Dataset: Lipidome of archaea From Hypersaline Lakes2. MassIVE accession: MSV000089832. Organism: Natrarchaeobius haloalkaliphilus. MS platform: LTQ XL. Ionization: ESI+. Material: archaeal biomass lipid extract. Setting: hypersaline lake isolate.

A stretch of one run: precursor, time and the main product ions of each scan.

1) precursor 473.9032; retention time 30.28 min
| Ion m/z | rel. int. |
| :-: | :-: |
| 340.3757 | 999 |
| 348.7432 | 385 |
| 251.7704 | 241 |
| 243.2183 | 174 |
| 349.4343 | 133 |
| 221.1791 | 100 |
| 295.8690 | 86 |
| 459.3225 | 85 |
| 133.1319 | 72 |
| 287.1877 | 52 |
| 465.4422 | 47 |
| 265.2102 | 45 |
| 377.0996 | 36 |
| 354.9296 | 35 |
| 353.2799 | 31 |
| 111.1296 | 30 |

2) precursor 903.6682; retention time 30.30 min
| Ion m/z | rel. int. |
| :-: | :-: |
| 679.6190 | 999 |
| 357.2760 | 949 |
| 859.5231 | 784 |
| 313.3356 | 781 |
| 353.3816 | 715 |
| 265.2481 | 699 |
| 529.4713 | 585 |
| 815.7808 | 578 |
| 485.5342 | 497 |
| 309.2920 | 439 |
| 573.3644 | 404 |
| 397.3193 | 380 |
| 441.3486 | 374 |
| 621.3879 | 277 |
| 269.3161 | 224 |
| 771.7117 | 212 |
| 860.6656 | 209 |
| 885.5325 | 189 |

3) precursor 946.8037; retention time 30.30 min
| Ion m/z | rel. int. |
| :-: | :-: |
| 929.6719 | 999 |
| 930.6348 | 475 |
| 929.0047 | 111 |
| 927.6275 | 54 |
| 679.5045 | 48 |
| 309.2295 | 47 |
| 383.3000 | 43 |
| 339.3645 | 41 |
| 265.1708 | 38 |
| 397.3458 | 35 |
| 885.5308 | 32 |
| 353.2495 | 31 |
| 441.2877 | 31 |

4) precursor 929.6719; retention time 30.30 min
| Ion m/z | rel. int. |
| :-: | :-: |
| 679.5367 | 999 |
| 309.2769 | 669 |
| 339.3191 | 662 |
| 353.2311 | 622 |
| 397.3151 | 518 |
| 265.1679 | 466 |
| 529.2845 | 458 |
| 383.4628 | 396 |
| 885.5849 | 371 |
| 485.3620 | 331 |
| 841.5888 | 313 |
| 886.7451 | 252 |
| 797.6722 | 238 |
| 573.4081 | 220 |
| 621.4608 | 214 |
| 441.3809 | 211 |
| 665.4410 | 211 |
| 221.1798 | 204 |

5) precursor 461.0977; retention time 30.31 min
| Ion m/z | rel. int. |
| :-: | :-: |
| 340.2195 | 999 |
| 348.9096 | 405 |
| 452.3408 | 344 |
| 340.9322 | 332 |
| 221.2665 | 162 |
| 243.1608 | 116 |
| 453.0464 | 114 |
| 319.9037 | 109 |
| 265.2065 | 96 |
| 364.0095 | 80 |
| 357.3107 | 77 |
| 313.3285 | 75 |
| 133.0993 | 74 |
| 177.1916 | 70 |
| 341.9782 | 67 |
| 207.7894 | 65 |
| 229.7724 | 64 |
| 287.1305 | 61 |

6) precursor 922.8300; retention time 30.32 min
| Ion m/z | rel. int. |
| :-: | :-: |
| 903.6513 | 999 |
| 904.6277 | 481 |
| 905.6723 | 136 |
| 357.2728 | 55 |
| 313.3436 | 46 |
| 353.2839 | 39 |
| 397.2841 | 39 |
| 309.1990 | 37 |
| 679.5472 | 37 |
| 265.1667 | 35 |
| 906.7429 | 32 |

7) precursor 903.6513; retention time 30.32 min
| Ion m/z | rel. int. |
| :-: | :-: |
| 357.3563 | 999 |
| 679.4057 | 610 |
| 313.3317 | 558 |
| 859.6357 | 544 |
| 265.3027 | 528 |
| 309.2524 | 499 |
| 353.2678 | 470 |
| 815.7377 | 440 |
| 397.4262 | 379 |
| 485.3153 | 311 |
| 441.1651 | 285 |
| 860.5820 | 254 |
| 771.5700 | 223 |
| 221.1099 | 213 |
| 639.4753 | 201 |
| 529.4307 | 181 |
| 573.5500 | 176 |
| 595.4949 | 172 |

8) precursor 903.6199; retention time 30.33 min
| Ion m/z | rel. int. |
| :-: | :-: |
| 357.2058 | 999 |
| 679.4637 | 927 |
| 859.6324 | 844 |
| 309.3058 | 692 |
| 313.2292 | 661 |
| 265.1699 | 641 |
| 815.4881 | 572 |
| 353.2809 | 523 |
| 441.3885 | 425 |
| 397.3063 | 410 |
| 797.6479 | 381 |
| 485.3518 | 377 |
| 221.1606 | 343 |
| 529.3835 | 339 |
| 683.6043 | 318 |
| 771.5299 | 300 |
| 573.5452 | 299 |
| 860.8394 | 299 |

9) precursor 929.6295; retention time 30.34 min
| Ion m/z | rel. int. |
| :-: | :-: |
| 679.4124 | 999 |
| 309.2471 | 436 |
| 441.2807 | 393 |
| 885.7009 | 381 |
| 353.2589 | 370 |
| 485.4300 | 368 |
| 383.3456 | 310 |
| 841.6617 | 260 |
| 221.1940 | 241 |
| 397.3423 | 215 |
| 529.4075 | 193 |
| 265.3147 | 182 |
| 886.7329 | 162 |
| 680.4249 | 134 |
| 647.3663 | 133 |
| 753.6559 | 132 |
| 665.5662 | 126 |
| 797.4797 | 123 |

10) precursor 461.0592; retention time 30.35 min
| Ion m/z | rel. int. |
| :-: | :-: |
| 340.3979 | 999 |
| 348.9471 | 355 |
| 452.3132 | 312 |
| 243.1639 | 106 |
| 251.7152 | 101 |
| 221.1622 | 89 |
| 452.9860 | 89 |
| 357.3340 | 88 |
| 342.0128 | 75 |
| 199.2486 | 67 |
| 319.9187 | 62 |
| 133.1338 | 62 |
| 313.2759 | 59 |
| 177.1742 | 58 |
| 229.7899 | 57 |
| 439.0803 | 52 |
| 363.7755 | 47 |
| 265.1601 | 46 |

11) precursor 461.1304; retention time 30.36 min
| Ion m/z | rel. int. |
| :-: | :-: |
| 348.9486 | 999 |
| 452.2377 | 764 |
| 453.0426 | 404 |
| 221.2700 | 323 |
| 243.1386 | 291 |
| 251.8432 | 287 |
| 133.1054 | 239 |
| 342.0283 | 208 |
| 313.1743 | 197 |
| 265.1859 | 179 |
| 357.3141 | 178 |
| 341.2985 | 177 |
| 319.9868 | 167 |
| 363.8349 | 163 |
| 177.1177 | 157 |
| 207.7770 | 155 |
| 199.1536 | 152 |
| 229.7765 | 150 |

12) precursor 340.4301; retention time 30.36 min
| Ion m/z | rel. int. |
| :-: | :-: |
| 199.2347 | 999 |
| 243.2814 | 676 |
| 221.1361 | 509 |
| 177.1035 | 335 |
| 133.1604 | 307 |
| 155.1482 | 207 |
| 89.0851 | 182 |
| 318.2970 | 148 |
| 296.3521 | 141 |
| 221.9157 | 100 |
| 287.2572 | 87 |
| 265.1458 | 85 |
| 177.8501 | 53 |
| 318.9104 | 41 |
| 195.1198 | 33 |
| 134.1799 | 30 |
